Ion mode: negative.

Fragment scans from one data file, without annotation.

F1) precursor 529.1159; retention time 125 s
(529.1158,100)

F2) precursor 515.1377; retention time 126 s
(515.1378,100)

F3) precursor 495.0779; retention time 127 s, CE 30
(72.5816,55)
(96.8629,63)
(169.0107,100)
(343.0645,52)

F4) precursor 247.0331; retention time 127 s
(247.0332,100)

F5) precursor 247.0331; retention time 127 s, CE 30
(93.0316,20)
(96.8613,8)
(123.0058,22)
(125.0213,22)
(151.0008,12)
(160.0057,13)
(169.0113,99)
(171.0270,100)
(173.0424,28)

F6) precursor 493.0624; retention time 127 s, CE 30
(123.0055,50)
(166.9955,100)
(341.0485,24)

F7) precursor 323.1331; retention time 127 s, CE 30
(59.0115,30)
(71.0116,25)
(89.0220,22)
(96.8609,17)
(101.0218,26)
(323.1314,100)

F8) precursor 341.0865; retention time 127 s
(323.1332,100)
(324.1361,10)
(341.0865,68)

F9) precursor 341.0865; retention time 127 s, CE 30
(96.8596,48)
(161.0211,100)

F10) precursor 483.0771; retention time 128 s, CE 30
(72.7912,72)
(96.8587,89)
(169.0115,100)
(483.0783,78)

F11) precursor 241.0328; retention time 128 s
(241.0329,100)

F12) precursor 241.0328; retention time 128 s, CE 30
(125.0213,43)
(169.0116,100)
(241.0336,78)

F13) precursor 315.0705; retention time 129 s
(311.0751,2)
(315.0705,100)

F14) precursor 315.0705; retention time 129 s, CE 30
(153.0163,100)

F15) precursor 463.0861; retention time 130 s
(463.0861,100)

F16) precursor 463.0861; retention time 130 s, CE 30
(72.5891,26)
(96.8576,31)
(115.0008,26)
(175.0217,100)

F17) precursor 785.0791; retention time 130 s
(785.0803,100)

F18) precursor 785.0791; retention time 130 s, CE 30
(72.4340,32)
(96.8628,51)
(300.9961,100)

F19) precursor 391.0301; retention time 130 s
(319.0447,8)
(320.0467,2)
(391.0306,100)

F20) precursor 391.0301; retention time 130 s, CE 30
(96.8601,54)
(125.0214,47)
(169.0111,100)

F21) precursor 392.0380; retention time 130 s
(391.0306,4)
(392.0385,100)

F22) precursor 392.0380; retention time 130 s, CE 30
(107.0110,4)
(123.0055,6)
(125.0211,21)
(166.9948,3)
(169.0112,45)
(211.0215,3)
(249.0376,6)
(275.0175,10)
(300.9971,23)
(307.0263,3)
(316.0305,64)
(392.0354,100)

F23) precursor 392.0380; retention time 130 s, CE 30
(96.8601,36)
(125.0214,28)
(169.0110,60)
(300.9962,24)
(316.0307,68)
(392.0361,100)

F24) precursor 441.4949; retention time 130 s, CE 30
(96.8570,63)
(96.8637,39)
(96.9667,38)
(427.4972,100)

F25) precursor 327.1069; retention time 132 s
(327.1069,100)

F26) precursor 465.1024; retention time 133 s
(337.0924,75)
(338.0952,9)
(341.0869,100)
(342.0892,12)
(345.0852,4)
(465.1027,38)

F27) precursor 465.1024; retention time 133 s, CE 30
(285.0380,62)
(303.0487,100)

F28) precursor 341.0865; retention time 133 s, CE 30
(96.8591,6)
(135.0420,43)
(179.0319,100)
(341.0843,29)

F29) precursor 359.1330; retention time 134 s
(359.1334,100)

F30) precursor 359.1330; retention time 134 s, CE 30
(72.9849,6)
(96.8594,9)
(182.0552,49)
(197.0790,100)
(359.1333,27)

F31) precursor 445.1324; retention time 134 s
(445.1322,100)

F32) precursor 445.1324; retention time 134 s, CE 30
(72.8913,91)
(96.8631,100)

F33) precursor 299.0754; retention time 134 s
(299.0758,100)

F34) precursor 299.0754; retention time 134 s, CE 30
(93.0319,28)
(96.8610,7)
(137.0215,100)

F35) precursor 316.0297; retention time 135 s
(315.0244,7)
(316.0298,100)

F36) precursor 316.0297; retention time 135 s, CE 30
(96.8571,23)
(96.8642,14)
(123.0060,16)
(169.0119,12)
(316.0306,100)

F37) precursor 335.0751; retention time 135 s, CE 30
(96.8615,100)

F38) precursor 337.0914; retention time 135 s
(337.0910,100)

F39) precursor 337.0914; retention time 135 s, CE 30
(119.0471,29)
(163.0370,100)
(173.0429,4)
(191.0533,8)
(337.0928,7)

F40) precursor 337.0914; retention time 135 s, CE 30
(96.8572,90)
(96.8641,49)
(119.0470,49)
(163.0367,100)
(191.0532,40)
